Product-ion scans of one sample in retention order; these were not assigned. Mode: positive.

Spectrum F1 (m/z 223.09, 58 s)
>50%: 223.094. 10-50%: 149.023	163.095	177.022. <10%: 116.966	123.080	162.091	165.091	195.015	195.032	205.085	205.122.

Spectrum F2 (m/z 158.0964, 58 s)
>50%: 106.992	125.003	158.096. 10-50%: 143.073. <10%: 111.969.

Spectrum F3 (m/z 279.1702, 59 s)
>50%: 120.081	149.023. <10%: 166.086.

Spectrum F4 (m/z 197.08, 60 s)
>50%: 151.039. 10-50%: 125.060	179.070	197.078. <10%: 133.101	137.060	137.096	151.075	179.105.

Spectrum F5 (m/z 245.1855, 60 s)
>50%: 132.102. 10-50%: 199.181	245.186. <10%: 129.102	130.050.

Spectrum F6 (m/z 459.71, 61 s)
>50%: 133.061. 10-50%: 201.123	216.098	244.092. <10%: 116.034	215.102.

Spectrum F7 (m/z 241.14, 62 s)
>50%: 241.141. 10-50%: 194.943	217.959. <10%: 116.966	129.102	144.961	163.111	176.933	181.049	181.086	205.122	212.954	213.023	223.132.

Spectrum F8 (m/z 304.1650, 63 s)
>50%: 188.070	205.097. 10-50%: 146.117	159.091. <10%: 120.081	130.065	131.081	132.081	146.060	170.060.

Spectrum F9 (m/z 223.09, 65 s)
>50%: 163.095	223.094. 10-50%: 149.023	162.091	177.022. <10%: 107.086	135.080	144.081	177.055	183.013	195.033	205.084.

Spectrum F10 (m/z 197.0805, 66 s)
>50%: 151.039. 10-50%: 125.060	179.070	197.080. <10%: 137.059	137.096	151.074	179.105.

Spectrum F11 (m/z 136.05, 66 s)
>50%: 128.986. 10-50%: 108.089	110.976	121.065	131.020	136.048.

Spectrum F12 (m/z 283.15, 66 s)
>50%: 283.151. 10-50%: 170.042	265.141. <10%: 219.100	225.111	247.133	260.028.

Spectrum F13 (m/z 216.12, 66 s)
>50%: 181.086. 10-50%: 133.008	163.075	192.948	199.096. <10%: 135.080	139.075	153.090	198.149.

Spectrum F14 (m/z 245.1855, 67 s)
>50%: 132.102. 10-50%: 199.180	245.186. <10%: 129.102	130.050	194.944.

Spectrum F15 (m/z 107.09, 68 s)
>50%: 105.070. <10%: 105.045.

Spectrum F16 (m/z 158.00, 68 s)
>50%: 106.992	125.003. <10%: 111.969	158.003.

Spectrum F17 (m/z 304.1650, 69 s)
>50%: 188.070. 10-50%: 146.117	159.092	205.097. <10%: 120.081	127.087	130.065	131.082	144.081	146.060.

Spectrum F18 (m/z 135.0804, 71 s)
>50%: 107.086. 10-50%: 105.070	107.049	135.080. <10%: 109.065	117.070.

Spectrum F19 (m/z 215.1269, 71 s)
>50%: 215.125. 10-50%: 127.112	151.111	155.107	179.106. <10%: 109.065	114.969	116.967	118.964	123.081	133.101	137.096	151.075	197.081	197.118	212.194.

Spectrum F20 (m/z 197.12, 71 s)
>50%: 151.039. 10-50%: 125.060	179.070. <10%: 151.075.

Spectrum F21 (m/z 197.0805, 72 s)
>50%: 151.039. 10-50%: 125.060	179.070	197.080. <10%: 137.096	151.075	179.105.

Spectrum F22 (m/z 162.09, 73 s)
>50%: 138.986. 10-50%: 115.970	162.091.

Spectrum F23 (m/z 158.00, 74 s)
>50%: 106.992	125.002. <10%: 111.968	158.003.

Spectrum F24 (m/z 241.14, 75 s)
>50%: 194.943	241.141. 10-50%: 217.959. <10%: 123.080	176.932.

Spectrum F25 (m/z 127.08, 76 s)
>50%: 109.065	109.101. 10-50%: 109.029	116.966.

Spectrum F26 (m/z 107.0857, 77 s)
>50%: 105.070	107.086.

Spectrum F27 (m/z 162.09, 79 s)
>50%: 138.986. 10-50%: 115.970	162.091.

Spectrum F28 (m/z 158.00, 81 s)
>50%: 106.992	125.003. <10%: 111.969	158.003.

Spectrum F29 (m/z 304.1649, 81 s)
>50%: 188.070	205.097. 10-50%: 159.091. <10%: 130.065	132.081	144.080	146.060	146.117.

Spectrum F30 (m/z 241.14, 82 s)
>50%: 194.943	241.141. 10-50%: 217.959. <10%: 176.933	205.122.

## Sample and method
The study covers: Homo sapiens, Felis catus
Instrument: qExactive
Sample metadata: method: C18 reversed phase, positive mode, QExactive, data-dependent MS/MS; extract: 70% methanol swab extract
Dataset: Fermentation Festival Samples GNPS
